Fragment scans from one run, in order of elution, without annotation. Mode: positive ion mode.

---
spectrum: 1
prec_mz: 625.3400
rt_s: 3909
mzs: [117.0112,118.0146,147.0220,165.0330,215.0852,283.2657,324.1836,353.1908,354.1950,355.1966,361.0999,362.1035,363.1057,372.2057,373.2068,387.1529,388.1556,389.1577,417.1633,418.1665,419.1693,625.3383]
intensities: [1.000,0.192,0.089,0.160,0.122,0.098,0.109,0.112,0.218,0.192,0.304,0.410,0.324,0.090,0.103,0.108,0.192,0.169,0.423,0.991,0.976,0.521]

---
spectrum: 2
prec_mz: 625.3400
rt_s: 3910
mzs: [283.2350,361.1234,362.0947,363.1100,389.2538,417.1816,418.1805,419.1782,569.3308,595.2513,607.5803,608.5132]
intensities: [0.030,0.088,0.128,0.119,0.021,0.345,0.896,1.000,0.021,0.020,0.055,0.021]

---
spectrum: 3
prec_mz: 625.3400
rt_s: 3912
mzs: [283.2517,297.2882,361.1595,362.0941,363.1713,389.2576,417.1427,418.1868,419.1855,567.3252,569.3954,606.5969,607.5238,608.2505]
intensities: [0.052,0.024,0.091,0.125,0.085,0.022,0.378,1.000,0.967,0.023,0.025,0.022,0.071,0.043]

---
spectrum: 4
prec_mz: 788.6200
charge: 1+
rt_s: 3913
mzs: [184.0171,185.0519,186.0976,603.7139,728.7853,732.4026,769.9025,770.8125,771.6035]
intensities: [1.000,0.190,0.086,0.100,0.027,0.044,0.056,0.114,0.036]

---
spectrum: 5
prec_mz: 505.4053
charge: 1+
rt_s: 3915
mzs: [163.1655,177.1882,193.1397,218.2560,223.2257,233.2589,235.1544,271.1104,357.2882,375.4561,378.3315,415.6982,445.4611,452.3414,453.4251,455.5102,456.4998,469.7160,487.5310,488.5856,496.0386,497.0732]
intensities: [0.090,0.077,0.106,0.122,0.131,0.108,0.084,0.085,0.082,0.110,0.082,0.090,0.084,0.103,0.161,0.388,0.185,0.095,1.000,0.394,0.087,0.093]

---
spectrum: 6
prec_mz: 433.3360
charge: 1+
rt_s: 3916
mzs: [85.0905,99.0914,127.0480,141.0577,149.0090,167.0372,210.9616,275.1169,289.1812,293.1904,307.1379,319.0327,320.9247,321.9059,322.9187,377.1259,391.3249,415.4375,416.2750]
intensities: [0.363,0.155,0.551,0.574,0.215,0.026,0.049,1.000,0.871,0.200,0.216,0.021,0.282,0.025,0.157,0.107,0.025,0.185,0.075]

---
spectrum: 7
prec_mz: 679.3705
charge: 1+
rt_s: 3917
mzs: [265.3080,309.3493,310.3006,359.3461,383.4468,409.2308,442.3470,463.6557,465.4978,507.4692,519.4763,525.4156,549.6695,605.4563,619.6467,621.6325,623.3995,632.4193,651.6151,657.8869,661.5865,662.5070]
intensities: [0.077,0.126,0.107,0.102,0.164,0.093,0.074,0.111,0.086,0.088,0.104,0.070,0.089,0.084,0.069,0.131,0.242,0.072,0.101,0.118,1.000,0.760]

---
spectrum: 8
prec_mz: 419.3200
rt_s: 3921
mzs: [127.1589,149.1254,165.0585,167.0883,177.1311,195.2192,261.1738,273.9933,275.1316,289.1928,293.1294,299.2907,305.2567,306.1849,307.0900,323.2701,359.2825,362.1493,363.1643,383.3792,401.3396,402.4440]
intensities: [0.830,0.413,0.067,0.116,0.044,0.135,0.184,0.081,1.000,0.321,0.172,0.070,0.044,0.077,0.090,0.051,0.048,0.151,0.755,0.051,0.457,0.069]

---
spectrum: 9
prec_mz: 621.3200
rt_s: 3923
mzs: [215.1300,241.2017,271.1602,279.1028,335.1656,427.1231,433.1803,453.1384,509.1937,565.3007,603.6285]
intensities: [0.041,0.082,0.154,0.055,0.161,0.024,0.117,0.037,0.431,1.000,0.039]

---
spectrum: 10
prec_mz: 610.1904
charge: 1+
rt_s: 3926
mzs: [149.0463,167.0571,221.0864,225.0448,239.0972,267.0013,281.0539,283.2656,285.0126,299.0648,344.9799,355.0732,373.0841,400.9883,415.0409,418.9991,489.0600]
intensities: [0.166,0.069,0.224,0.028,0.181,0.021,0.102,0.021,0.259,0.231,0.048,1.000,0.024,0.099,0.114,0.086,0.029]

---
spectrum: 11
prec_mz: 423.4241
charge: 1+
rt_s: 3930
mzs: [331.3272,349.3852,351.3724,369.3957,370.1308]
intensities: [0.041,0.143,0.048,1.000,0.051]

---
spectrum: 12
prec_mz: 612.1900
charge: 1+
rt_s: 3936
mzs: [149.0462,167.0571,221.0864,222.0866,223.0831,239.0971,240.0975,241.0937,281.0542,283.0511,285.0126,286.0130,287.0095,299.0643,300.0653,301.0619,355.0731,356.0742,357.0711,402.9856,417.0393,420.9969]
intensities: [0.243,0.083,0.246,0.070,0.095,0.190,0.057,0.090,0.081,0.073,0.212,0.080,0.181,0.205,0.086,0.179,0.618,0.389,1.000,0.113,0.135,0.104]

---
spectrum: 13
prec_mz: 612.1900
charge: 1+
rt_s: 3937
mzs: [221.0105,223.0992,280.9916,282.0007,283.0192,355.0499,356.0576,357.0264,371.0691,372.1965,373.1486,417.0932,556.3704,579.0723,594.7521,595.3807]
intensities: [0.046,0.026,0.047,0.027,0.036,0.531,0.390,1.000,0.029,0.023,0.061,0.022,0.037,0.108,0.035,0.064]

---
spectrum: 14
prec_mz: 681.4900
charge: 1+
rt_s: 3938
mzs: [297.2748,309.1823,310.2210,422.3058,429.1770,441.1603,487.1810,537.6519,546.8590,561.5190,569.5869,583.5851,621.6558,622.5577,623.3162,623.9733,625.4971,627.9931,646.3353,651.3846,663.5208,664.6342]
intensities: [0.108,0.091,0.102,0.121,0.169,0.088,0.081,0.136,0.093,0.091,0.141,0.237,0.116,0.131,0.142,0.098,0.101,0.135,0.131,0.090,1.000,0.214]

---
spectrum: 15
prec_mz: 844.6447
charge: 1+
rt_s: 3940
mzs: [182.1662,659.7683,682.8165,782.0126,782.9670,784.8638,786.7919,788.3629,808.7400,809.7517,825.8041,826.8143,827.8685]
intensities: [1.000,0.021,0.024,0.038,0.036,0.033,0.021,0.093,0.023,0.024,0.074,0.116,0.045]

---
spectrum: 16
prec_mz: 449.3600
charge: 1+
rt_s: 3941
mzs: [86.0778,99.0850,100.1267,141.0417,143.1338,148.9991,150.9860,289.1837,290.1137,291.1321,295.3604,307.1321,308.1870,309.1883,328.3391,389.3617,392.6502,395.3808,399.3578,413.3348,431.4375,432.3458]
intensities: [0.175,0.287,0.092,0.790,0.141,0.069,0.021,0.221,0.864,1.000,0.031,0.103,0.265,0.366,0.029,0.050,0.048,0.027,0.028,0.063,0.291,0.046]

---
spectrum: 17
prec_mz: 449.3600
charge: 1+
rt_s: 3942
mzs: [85.0603,99.1310,141.0862,142.0683,149.0076,149.9685,151.1288,167.0519,239.1343,289.1524,290.1524,291.1108,307.2364,308.2274,309.1397,315.1615,349.3717,389.3083,390.4157,393.2639,431.3340,432.4026]
intensities: [0.300,0.152,0.733,0.564,0.080,0.034,0.023,0.032,0.025,0.289,1.000,0.957,0.103,0.268,0.242,0.027,0.028,0.026,0.030,0.041,0.428,0.102]

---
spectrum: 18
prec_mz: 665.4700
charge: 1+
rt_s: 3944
mzs: [439.2058,440.2114,441.2147,495.2709,496.2743,497.2775,551.3323,552.3372,553.3405,608.4017,609.4041,648.5568,665.4662]
intensities: [0.023,0.086,0.074,0.122,0.646,0.869,0.055,0.431,1.000,0.079,0.415,0.027,0.046]

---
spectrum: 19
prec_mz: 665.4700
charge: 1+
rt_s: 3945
mzs: [552.3911,553.3802,607.5852,608.6078,609.4272,610.1512,630.5545]
intensities: [0.067,0.152,0.025,0.281,1.000,0.045,0.033]

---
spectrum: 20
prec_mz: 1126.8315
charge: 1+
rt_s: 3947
mzs: [309.3632,463.3880,531.3439,607.5924,688.6855,760.6427,920.8700,1001.2494,1031.4500,1044.9489,1061.5497,1062.1708,1066.7920,1067.6100,1068.9340,1073.3842,1083.0547,1090.4429,1091.5518,1100.4015,1108.0631,1108.6636]
intensities: [0.299,0.586,0.322,0.388,0.356,0.230,0.319,0.250,0.269,0.407,0.740,1.000,0.357,0.585,0.533,0.373,0.450,0.260,0.778,0.761,0.852,0.771]

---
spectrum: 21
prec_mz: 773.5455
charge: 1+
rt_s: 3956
mzs: [182.1366,184.0748,264.0720,454.9337,521.2609,651.8197,773.5475]
intensities: [0.043,0.502,0.071,0.044,0.127,0.045,1.000]

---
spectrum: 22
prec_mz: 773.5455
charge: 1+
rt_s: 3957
mzs: [296.3044,485.4568,503.3814,521.3500,522.2578,579.0841,632.7031,633.5785,643.4266,649.5499,650.4267,713.7288,714.9261,715.7108,729.5919,730.5785,731.5327,741.1250,755.0687,755.8387,756.7631,757.6292]
intensities: [0.213,0.144,0.338,0.230,0.212,0.234,0.643,0.156,0.252,0.192,0.189,0.256,0.221,0.149,0.202,0.169,0.784,0.176,0.388,1.000,0.503,0.242]

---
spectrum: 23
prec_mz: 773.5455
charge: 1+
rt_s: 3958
mzs: [184.0799,370.2415,438.8625,460.2145,521.2576,522.3621,549.4657,563.3320,632.6307,633.6566,651.6832,685.6865,711.4626,715.5696,727.6733,731.6765,737.8729,743.4718,746.8771,755.7200,756.5852,761.9462]
intensities: [0.164,0.160,0.147,0.116,0.218,0.134,0.134,0.085,0.643,0.087,0.282,0.099,0.114,0.130,0.096,0.360,0.171,0.200,0.125,1.000,0.082,0.134]

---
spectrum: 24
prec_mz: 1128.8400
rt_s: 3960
mzs: [251.0214,465.5566,549.1523,609.5997,667.4973,716.8633,750.9073,838.7791,842.6461,882.6752,915.8468,960.5457,1013.3790,1015.4689,1068.6055,1070.2604,1084.0642,1092.7522,1099.5216,1109.7903,1111.1603,1112.0906]
intensities: [0.328,0.858,0.179,0.268,0.427,0.181,0.234,0.221,0.349,0.265,0.198,0.239,0.258,0.263,0.453,0.281,0.275,0.211,0.296,1.000,0.383,0.405]

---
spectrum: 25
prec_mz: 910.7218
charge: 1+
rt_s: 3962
mzs: [328.1293,490.5266,514.9733,534.2990,536.5573,558.8457,596.2041,670.6597,674.6709,708.7867,717.1016,726.6312,744.7219,761.4181,800.7169,852.8236,863.8516,869.1396,874.9867,876.2410,892.9558,893.6045]
intensities: [0.132,0.187,0.215,0.175,0.202,0.235,0.128,0.287,0.177,0.142,0.190,0.124,0.314,0.154,0.470,0.156,0.289,0.401,0.585,0.144,1.000,0.240]

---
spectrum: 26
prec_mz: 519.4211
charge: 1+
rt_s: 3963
mzs: [223.1394,233.2646,241.1992,251.2646,265.2984,283.2812,313.3125,351.3039,365.2003,379.1119,389.3217,393.4262,407.3316,431.3235,443.4119,447.5268,461.4641,469.5663,501.4818,502.6020,503.3563,510.6525]
intensities: [0.099,0.056,0.163,0.045,0.060,0.067,0.045,0.045,0.044,0.147,0.048,0.061,0.091,0.048,0.060,0.063,0.074,0.259,1.000,0.231,0.088,0.130]

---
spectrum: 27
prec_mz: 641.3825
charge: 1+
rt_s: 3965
mzs: [194.9773,255.2713,283.3294,311.2629,312.2743,350.3184,469.2929,525.8934,529.3835,542.3087,552.3568,583.6022,585.4471,605.5904,606.6469,611.3781,613.8080,622.6372,623.6254,624.5210,630.2023,632.2321]
intensities: [0.937,0.099,1.000,0.205,0.179,0.112,0.072,0.063,0.085,0.128,0.110,0.278,0.089,0.079,0.084,0.093,0.073,0.179,0.636,0.561,0.078,0.079]

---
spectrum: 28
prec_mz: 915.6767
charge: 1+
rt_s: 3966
mzs: [455.4462,469.4044,483.4733,521.2906,573.5457,601.6163,635.7587,645.4260,651.6595,659.3813,673.7912,679.5145,699.5510,727.8181,783.9584,785.7738,797.5718,850.5696,855.7627,857.9054,898.0701,898.7095]
intensities: [0.084,1.000,0.057,0.056,0.061,0.057,0.067,0.137,0.053,0.064,0.070,0.078,0.103,0.129,0.138,0.062,0.053,0.114,0.213,0.113,0.167,0.198]

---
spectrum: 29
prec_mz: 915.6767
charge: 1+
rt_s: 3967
mzs: [297.2561,308.9454,363.4381,426.8145,469.3734,470.5238,483.8564,546.5450,551.6923,629.6176,637.8689,660.9720,669.2572,685.7554,703.7035,760.9576,811.8861,855.8068,859.3478,897.7717,898.3877,899.1219]
intensities: [0.084,0.077,0.126,0.108,1.000,0.055,0.063,0.063,0.090,0.176,0.062,0.104,0.102,0.076,0.102,0.094,0.073,0.228,0.251,0.517,0.063,0.155]

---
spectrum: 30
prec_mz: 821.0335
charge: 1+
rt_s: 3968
mzs: [184.0750,261.2489,283.2649,290.8924,295.6742,348.8730,353.0462,366.8882,369.9848,374.8597,398.1476,450.9825,495.5257,540.8931,558.3978,558.9003,561.4698,584.2185,584.9606,624.0312,626.9960]
intensities: [0.639,0.031,0.118,0.030,0.028,0.044,0.204,0.141,0.029,0.058,0.030,1.000,0.036,0.161,0.031,0.061,0.029,0.030,0.039,0.034,0.086]

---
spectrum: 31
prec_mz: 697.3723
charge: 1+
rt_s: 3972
mzs: [311.3445,312.3334,323.2460,339.9410,445.2296,550.5251,677.7098,679.0852,680.3356]
intensities: [0.147,0.072,0.975,0.325,0.021,0.037,0.024,0.119,1.000]

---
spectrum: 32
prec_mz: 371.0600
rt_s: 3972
mzs: [116.9692,159.0165,192.8995,195.0380,252.9574,268.9525,310.9998,329.0104,353.0472,371.0580]
intensities: [0.132,0.029,0.020,1.000,0.020,0.086,0.107,0.147,0.046,0.079]

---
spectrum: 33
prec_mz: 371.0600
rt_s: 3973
mzs: [111.0380,129.0567,146.9625,195.0045,237.0765,241.1131,259.1747,268.9499,294.9810,310.9716,328.9796,329.9130,353.0756,355.0356]
intensities: [0.020,0.077,0.059,0.206,0.025,0.048,0.245,0.042,0.092,0.116,1.000,0.022,0.152,0.182]

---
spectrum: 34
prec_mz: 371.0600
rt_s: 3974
mzs: [129.0601,147.0793,195.0051,237.1483,241.1260,259.0917,268.9955,286.9731,294.9439,311.0482,312.9290,329.0108,353.0974,355.0704]
intensities: [0.083,0.086,0.191,0.022,0.094,0.307,0.029,0.023,0.101,0.086,0.029,1.000,0.146,0.183]

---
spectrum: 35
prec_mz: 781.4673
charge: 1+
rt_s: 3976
mzs: [167.1813,299.8310,340.0579,437.4842,507.4090,509.4545,510.5320,525.6476,537.4813,538.5852,551.7489,604.6429,639.8214,640.6760,705.7654,708.0035,723.0457,723.8893,725.6217,746.6973,763.5706,764.5957]
intensities: [0.103,0.110,0.295,0.125,0.105,0.101,0.325,0.231,0.122,0.105,0.146,0.093,0.188,0.927,0.102,0.127,0.096,0.136,0.172,0.298,0.548,1.000]

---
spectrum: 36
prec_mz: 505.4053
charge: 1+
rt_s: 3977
mzs: [137.1036,177.2216,193.2240,207.1520,211.0967,235.1563,276.2751,373.4086,375.3495,406.4449,419.2144,443.2474,445.4762,447.3344,451.5347,456.9424,460.7015,469.4749,477.5681,487.4799,488.4308,496.9659]
intensities: [0.111,0.082,0.107,0.101,0.083,0.179,0.084,0.072,0.069,0.070,0.140,0.067,0.071,0.129,0.179,0.076,0.092,0.164,0.100,1.000,0.454,0.283]

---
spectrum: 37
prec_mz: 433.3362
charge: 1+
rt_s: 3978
mzs: [99.1165,127.0890,141.0574,148.9754,208.9345,211.0340,238.9440,275.0411,279.0970,289.1011,293.1472,307.1925,313.0966,319.0107,320.9188,322.9521,373.3034,377.2163,415.4202,416.3091,424.8424]
intensities: [0.174,0.631,0.627,0.190,0.028,0.022,0.045,0.918,0.022,1.000,0.256,0.268,0.022,0.083,0.327,0.271,0.033,0.037,0.211,0.097,0.054]

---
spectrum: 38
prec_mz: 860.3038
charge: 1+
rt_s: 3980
mzs: [268.2791,314.2286,315.2956,413.3242,414.3132,469.3307,607.9921,608.9590,620.0996,650.2155,664.1500,665.1404,790.3413,799.6981,800.7534,803.4198,824.9227,841.5657,842.6886,843.6742]
intensities: [0.111,1.000,0.197,0.081,0.079,0.091,0.335,0.036,0.045,0.038,0.063,0.037,0.038,0.097,0.079,0.052,0.041,0.087,0.149,0.054]

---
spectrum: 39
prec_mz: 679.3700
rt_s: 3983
mzs: [344.1923,403.2573,413.3649,415.3351,421.3641,485.4364,545.5757,571.8489,574.2192,597.4281,616.6829,619.3348,621.6448,623.4583,634.8713,637.6606,643.5500,650.9143,660.8741,661.5944,662.5690,671.1041]
intensities: [0.089,0.100,0.121,0.103,0.101,0.326,0.096,0.075,0.235,0.094,0.099,0.093,0.306,0.311,0.150,0.100,0.103,0.083,0.254,1.000,0.844,0.105]

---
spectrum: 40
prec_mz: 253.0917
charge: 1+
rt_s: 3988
mzs: [123.0292,141.0174,147.1518,151.0511,153.1143,155.1735,169.0182,175.0220,176.9625,179.1619,181.1149,192.9676,195.0782,197.1996,207.1676,209.0738,211.0730,217.2697,221.2010,225.1537,235.1631,236.2116]
intensities: [0.046,0.060,0.077,0.125,0.085,0.044,0.085,0.205,0.146,0.077,0.044,0.937,0.574,0.046,0.100,0.075,0.858,0.124,0.112,0.139,1.000,0.151]

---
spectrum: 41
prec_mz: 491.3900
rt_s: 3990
mzs: [121.0992,137.0641,217.2696,219.2777,235.2324,237.2418,239.2351,249.1861,345.3664,359.4212,413.3347,415.4800,439.5267,441.4458,446.3370,447.3490,450.1110,452.9956,454.9249,473.4402,474.3199,483.1772]
intensities: [0.067,0.068,0.053,0.063,0.099,0.063,0.073,0.107,0.061,0.058,0.068,0.057,0.101,0.621,0.133,0.057,0.054,0.072,0.322,1.000,0.195,0.061]

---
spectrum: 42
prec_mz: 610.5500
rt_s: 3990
mzs: [149.0464,167.0566,221.0866,225.0450,239.0967,255.2364,267.0006,281.0533,283.2656,285.0125,286.0115,299.0645,344.9794,355.0731,356.0730,373.0858,374.9945,375.9893,376.9892,400.9874,415.0416,418.9992]
intensities: [0.189,0.092,0.264,0.031,0.257,0.026,0.032,0.142,0.213,0.403,0.024,0.289,0.072,1.000,0.066,0.026,0.027,0.059,0.029,0.111,0.100,0.085]

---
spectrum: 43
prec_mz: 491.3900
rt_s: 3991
mzs: [121.0732,151.1709,217.2198,253.2402,295.1088,307.3210,327.7593,349.3562,361.2947,367.3416,379.1942,409.3811,431.4421,435.4779,441.5356,442.5039,446.5356,452.9716,455.2588,473.4452,474.4426,483.0276]
intensities: [0.057,0.060,0.070,0.075,0.067,0.060,0.053,0.055,0.056,0.109,0.212,0.075,0.142,0.059,0.559,0.064,0.089,0.066,0.391,1.000,0.098,0.058]

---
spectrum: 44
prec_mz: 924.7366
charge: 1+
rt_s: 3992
mzs: [269.1616,446.0143,465.5570,515.4006,527.3671,573.6587,618.5829,623.3470,628.4409,665.5576,667.6072,669.1135,691.6409,711.1334,750.7349,768.7368,821.7379,833.9382,836.7749,878.8899,906.7283,907.3395]
intensities: [0.404,0.481,0.429,0.355,0.400,0.716,0.728,0.602,0.707,0.340,0.415,0.326,0.538,0.349,0.338,0.373,0.401,0.481,0.406,0.338,1.000,0.992]

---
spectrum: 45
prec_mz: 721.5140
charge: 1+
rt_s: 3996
mzs: [184.0567,209.2010,227.1957,283.2974,397.2479,423.3881,437.2264,455.3457,465.4320,469.3481,551.5437,614.2472,615.4767,623.3966,634.3979,645.3965,661.5295,676.8306,679.6058,685.7653,703.6908,704.6361]
intensities: [1.000,0.102,0.115,0.159,0.323,0.103,0.223,0.130,0.152,0.190,0.255,0.241,0.161,0.105,0.118,0.109,0.161,0.129,0.110,0.151,0.729,0.128]

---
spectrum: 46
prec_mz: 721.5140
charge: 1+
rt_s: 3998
mzs: [184.0364,184.9058,225.2628,227.1509,367.2914,397.3054,465.5363,527.5236,580.5852,589.5748,594.4342,603.4571,617.6644,633.7297,659.6943,661.7421,675.2550,676.6465,683.4716,687.8273,703.5906,704.5388]
intensities: [1.000,0.165,0.126,0.127,0.154,0.255,0.396,0.157,0.220,0.170,0.123,0.134,0.195,0.125,0.192,0.238,0.119,0.163,0.164,0.121,0.882,0.186]

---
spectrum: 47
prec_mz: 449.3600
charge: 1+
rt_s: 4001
mzs: [85.0925,99.0692,141.0858,142.1007,143.1423,149.0119,150.0395,238.0872,289.1345,290.1484,291.1583,305.2378,307.2137,308.2614,309.2293,337.3011,349.7690,385.3837,390.3272,413.3718,431.2490,432.2578]
intensities: [0.365,0.262,0.745,0.799,0.109,0.088,0.068,0.024,0.409,1.000,0.857,0.028,0.062,0.370,0.415,0.048,0.024,0.025,0.030,0.023,0.273,0.062]

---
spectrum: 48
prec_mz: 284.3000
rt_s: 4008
mzs: [88.0841,127.1518,139.1840,158.1374,170.1774,172.1878,177.0564,178.1777,186.9086,192.1684,200.1994,214.2283,223.0444,225.2214,238.2664,240.1090,241.2491,247.2920,249.2998,252.2807,266.2471,267.2236]
intensities: [0.032,0.150,0.031,0.655,0.095,0.102,0.033,0.035,0.042,0.029,0.035,0.027,0.093,0.031,0.078,0.027,0.027,0.037,0.510,0.036,0.249,1.000]

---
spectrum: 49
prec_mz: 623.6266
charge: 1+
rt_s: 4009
mzs: [117.0111,120.1618,132.0580,159.9543,163.9266,182.0934,231.7616,282.2817,299.3094,310.3101,327.3408,331.0894,361.0992,381.6655,390.2963,417.1633,435.1623,511.2132,595.5087]
intensities: [1.000,0.163,0.163,0.160,0.139,0.153,0.166,0.514,0.346,0.409,0.518,0.177,0.217,0.153,0.148,0.963,0.383,0.206,0.168]

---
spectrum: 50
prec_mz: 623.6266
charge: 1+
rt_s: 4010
mzs: [216.1307,241.2902,271.2217,272.2151,336.2087,337.1996,361.0629,417.1484,418.2704,435.2543,510.2198,511.2664,565.5449,566.3719,567.2705,605.6182,606.5647,614.6354]
intensities: [0.038,0.027,0.024,0.043,0.038,0.040,0.074,0.665,0.029,0.035,0.077,0.101,1.000,0.059,0.390,0.146,0.051,0.029]

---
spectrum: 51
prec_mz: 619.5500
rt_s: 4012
mzs: [313.2006,349.3676,381.4380,425.1379,426.2178,447.3627,465.3736,521.2928,527.5472,531.4871,547.5608,559.5531,561.2905,575.6875,576.8484,577.5810,583.5841,585.5046,600.8984,601.5718,602.5151,610.4482]
intensities: [0.074,0.064,0.070,0.437,0.168,0.065,0.071,0.067,0.123,0.063,0.126,0.122,0.317,0.205,0.088,0.068,0.153,0.090,0.116,1.000,0.405,0.204]

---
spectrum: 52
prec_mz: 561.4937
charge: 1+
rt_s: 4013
mzs: [245.2885,263.1801,281.2844,293.3459,307.3161,335.3020,363.4086,379.3648,405.3723,417.4545,419.4383,421.3026,431.4649,433.5128,435.4635,445.4341,449.5210,463.5013,477.4319,525.5667,543.5120,544.5342]
intensities: [0.036,0.135,0.054,0.062,0.059,0.033,0.052,0.031,0.114,0.120,0.077,0.044,0.059,0.030,0.036,0.037,0.060,0.079,0.144,0.194,1.000,0.117]

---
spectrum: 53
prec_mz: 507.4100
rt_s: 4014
mzs: [205.2204,223.0956,225.1693,233.2453,241.2458,251.2812,253.1986,255.2809,259.2477,269.2844,353.3932,389.4668,433.4990,448.4251,449.4646,450.1293,451.3514,462.3162,471.5075,477.3978,489.4998,490.5320]
intensities: [0.240,0.070,0.109,0.125,0.158,0.160,0.110,0.196,0.077,0.194,0.061,0.064,0.187,0.204,0.072,0.075,0.095,1.000,0.072,0.110,0.933,0.127]

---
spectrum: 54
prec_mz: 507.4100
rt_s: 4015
mzs: [135.1301,205.2612,215.1747,223.0236,225.0290,233.2732,241.2126,247.3055,251.2494,253.1273,255.2880,269.3224,285.2509,313.2759,417.3480,448.4910,450.0096,457.4896,461.5266,462.3714,489.5573,490.4735]
intensities: [0.061,0.099,0.079,0.087,0.108,0.127,0.081,0.049,0.170,0.130,0.196,0.089,0.089,0.047,0.074,0.125,0.207,0.295,0.118,1.000,0.409,0.124]

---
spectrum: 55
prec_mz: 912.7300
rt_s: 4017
mzs: [309.2019,350.3116,389.3674,449.1379,504.5548,641.4510,642.5365,660.2026,712.1893,719.5186,728.3851,759.3680,772.8739,824.9634,853.7030,854.7113,866.8361,869.0385,870.4523,881.8027,894.9974,895.8308]
intensities: [0.211,0.324,0.269,0.231,0.584,0.194,0.231,0.256,0.290,0.390,0.266,0.190,0.253,0.473,0.396,0.668,0.828,0.361,0.402,0.246,1.000,0.388]

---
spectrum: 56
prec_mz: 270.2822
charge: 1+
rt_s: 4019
mzs: [158.1644,171.1936,195.1454,228.2599,249.2050,252.2899,253.3028]
intensities: [1.000,0.026,0.030,0.030,0.021,0.112,0.070]

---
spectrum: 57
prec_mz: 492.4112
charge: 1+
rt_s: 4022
mzs: [269.2371,419.3307,421.5143,439.4894,443.5427,447.5097,448.3562,455.0035,457.5433,475.5016,476.4635]
intensities: [0.024,0.025,0.048,0.033,0.064,0.171,1.000,0.025,0.025,0.113,0.038]

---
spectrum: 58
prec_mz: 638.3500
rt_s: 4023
mzs: [147.1178,283.2657,311.2973,327.0583,337.0273,338.0280,393.0898,394.0943,470.1276,525.1852,526.1885,581.2490,582.2516]
intensities: [0.021,0.997,1.000,0.028,0.078,0.028,0.113,0.088,0.023,0.069,0.241,0.069,0.660]

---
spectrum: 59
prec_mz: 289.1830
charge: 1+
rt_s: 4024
mzs: [98.9855,103.8934,106.0873,116.9110,125.0009,152.0334,160.9780,162.9743,172.9125,172.9734,174.9159,179.0739,224.9683,231.2651,271.2076]
intensities: [0.378,0.134,0.223,0.151,0.270,0.140,0.235,0.427,0.118,1.000,0.837,0.168,0.401,0.140,0.220]

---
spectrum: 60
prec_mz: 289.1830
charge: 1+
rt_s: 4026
mzs: [101.0985,121.0325,135.1000,145.1040,149.1907,165.1091,166.0366,175.1918,187.1591,193.2035,224.9723,226.9067,229.0222,229.9717,231.2455,241.9955,243.1384,246.1497,247.1176,253.2693,271.2908,272.2048]
intensities: [0.088,0.039,0.071,0.046,0.076,0.054,0.032,0.070,0.063,0.089,0.165,0.062,0.459,0.064,0.106,0.069,0.055,0.035,0.136,0.151,1.000,0.071]

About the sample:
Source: Mus musculus
Acquired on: LTQ Orbitrap Velos
Preparation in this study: Lipid extraction from about 2x10^5 dendritic cells; LC-MS in positive ion mode on an LTQ Orbitrap Velos.
Time: 4 h
Method: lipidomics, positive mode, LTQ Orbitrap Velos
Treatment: West Nile virus wild type (WNV-NY)
Material: dendritic cells
Dataset: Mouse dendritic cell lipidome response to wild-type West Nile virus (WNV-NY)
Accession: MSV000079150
